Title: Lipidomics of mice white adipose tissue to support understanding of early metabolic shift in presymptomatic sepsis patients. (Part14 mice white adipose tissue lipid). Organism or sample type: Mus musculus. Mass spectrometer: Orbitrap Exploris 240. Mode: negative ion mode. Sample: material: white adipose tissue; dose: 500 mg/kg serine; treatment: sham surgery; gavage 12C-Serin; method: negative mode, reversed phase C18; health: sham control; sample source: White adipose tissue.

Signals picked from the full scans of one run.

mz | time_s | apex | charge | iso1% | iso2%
463.910 | 49 | 9.1e4 | - | - | -
371.066 | 50 | 6.1e5 | 1 | 22 | -
451.016 | 50 | 5.8e5 | 1 | 26 | -
285.065 | 50 | 5.7e5 | 1 | 15 | -
391.964 | 50 | 5.7e5 | 1 | 23 | 39
413.924 | 50 | 5.6e5 | 1 | 22 | -
401.992 | 50 | 5.4e5 | 1 | 27 | -
415.086 | 50 | 5.1e5 | 1 | 28 | -
612.024 | 50 | 4.8e5 | 1 | 40 | -
622.052 | 50 | 4.6e5 | 1 | 46 | -
469.941 | 50 | 4.4e5 | 1 | 22 | 41
417.046 | 50 | 3.7e5 | - | - | -
607.986 | 50 | 3.5e5 | - | - | -
283.067 | 50 | 3.4e5 | - | - | -
434.010 | 50 | 3.3e5 | - | - | -
417.961 | 50 | 3.1e5 | - | - | -
407.933 | 50 | 3.1e5 | 1 | 32 | -
469.021 | 50 | 2.7e5 | - | - | -
459.912 | 50 | 2.4e5 | - | - | -
444.040 | 50 | 2.4e5 | - | - | -
432.936 | 50 | 1.9e5 | - | - | -
593.097 | 50 | 1.7e5 | - | - | -
436.008 | 50 | 1.7e5 | - | - | -
422.907 | 50 | 1.7e5 | - | - | -
367.987 | 50 | 1.3e5 | - | - | -
423.982 | 50 | 1.2e5 | - | - | -
327.218 | 50 | 1.0e5 | - | - | -
253.772 | 50 | 9.2e4 | - | - | -
311.223 | 50 | 7.0e5 | 1 | 22 | -
459.039 | 50 | 6.9e5 | 1 | 39 | -
540.115 | 50 | 6.7e5 | - | - | -
487.993 | 50 | 6.4e5 | 1 | 37 | -
309.207 | 50 | 5.7e5 | 1 | 22 | -
511.162 | 50 | 4.6e5 | - | - | -
445.041 | 50 | 2.2e5 | - | - | -
423.953 | 50 | 1.2e5 | - | - | -
325.997 | 51 | 7.4e5 | - | - | -
336.025 | 51 | 6.1e5 | - | - | -
327.993 | 51 | 5.0e5 | - | - | -
346.054 | 51 | 2.8e5 | - | - | -
494.110 | 51 | 2.3e5 | - | - | -
338.022 | 51 | 2.3e5 | - | - | -
371.280 | 51 | 1.6e5 | - | - | -
533.085 | 51 | 1.5e5 | - | - | -
309.174 | 52 | 2.9e5 | - | - | -
642.033 | 52 | 7.3e5 | 1 | 46 | 71
311.169 | 52 | 7.3e5 | 1 | 25 | -
568.129 | 52 | 5.4e5 | 1 | 37 | -
623.109 | 52 | 3.5e5 | - | - | -
624.110 | 52 | 2.3e5 | - | - | -
604.105 | 52 | 1.8e5 | - | - | -
461.037 | 52 | 1.5e5 | - | - | -
606.057 | 53 | 7.2e5 | 1 | 52 | 36
456.005 | 53 | 7.0e5 | 1 | 24 | -
313.078 | 53 | 6.2e5 | - | - | -
470.978 | 53 | 6.2e5 | 1 | 31 | 21
507.983 | 53 | 5.8e5 | 1 | 31 | 20
497.954 | 53 | 5.3e5 | 1 | 27 | 51
525.988 | 53 | 4.1e5 | - | - | -
299.026 | 53 | 3.9e5 | - | - | -
473.054 | 53 | 3.2e5 | 1 | 25 | -
716.051 | 53 | 2.9e5 | 1 | 60 | 68
515.959 | 53 | 2.8e5 | - | - | -
678.080 | 53 | 2.6e5 | - | - | -
396.000 | 53 | 2.6e5 | - | - | -
401.052 | 53 | 2.5e5 | - | - | -
421.226 | 53 | 2.5e5 | 1 | 33 | -
479.030 | 53 | 2.5e5 | 1 | 41 | -
474.990 | 53 | 2.5e5 | 1 | 39 | -
462.947 | 53 | 2.4e5 | 1 | 44 | -
472.054 | 53 | 2.2e5 | - | - | -
445.060 | 53 | 1.9e5 | - | - | -
464.962 | 53 | 1.7e5 | - | - | -
502.008 | 53 | 1.6e5 | - | - | -
433.042 | 53 | 1.5e5 | - | - | -
508.876 | 53 | 1.3e5 | - | - | -
517.958 | 53 | 1.2e5 | - | - | -
606.103 | 53 | 1.1e5 | - | - | -
300.026 | 53 | 1.0e5 | - | - | -
227.491 | 53 | 9.0e4 | - | - | -
297.047 | 54 | 4.0e5 | 1 | 22 | -
497.034 | 54 | 2.8e5 | 1 | 41 | -
651.122 | 54 | 2.0e5 | - | - | -
697.128 | 54 | 1.9e5 | - | - | -
353.200 | 54 | 1.7e5 | - | - | -
403.048 | 54 | 1.5e5 | - | - | -
491.979 | 54 | 1.4e5 | - | - | -
592.077 | 54 | 1.3e5 | - | - | -
255.770 | 54 | 1.3e5 | - | - | -
742.042 | 54 | 1.1e5 | - | - | -
540.001 | 54 | 1.1e5 | - | - | -
638.833 | 54 | 1.0e5 | - | - | -
475.917 | 54 | 9.3e4 | - | - | -
489.014 | 54 | 3.4e5 | 1 | 44 | -
502.859 | 54 | 2.3e5 | - | - | -
535.019 | 54 | 1.5e5 | - | - | -
210.012 | 55 | 1.9e5 | - | - | -
446.934 | 55 | 1.1e5 | - | - | -
293.212 | 55 | 9.6e4 | - | - | -
493.971 | 55 | 9.4e4 | - | - | -
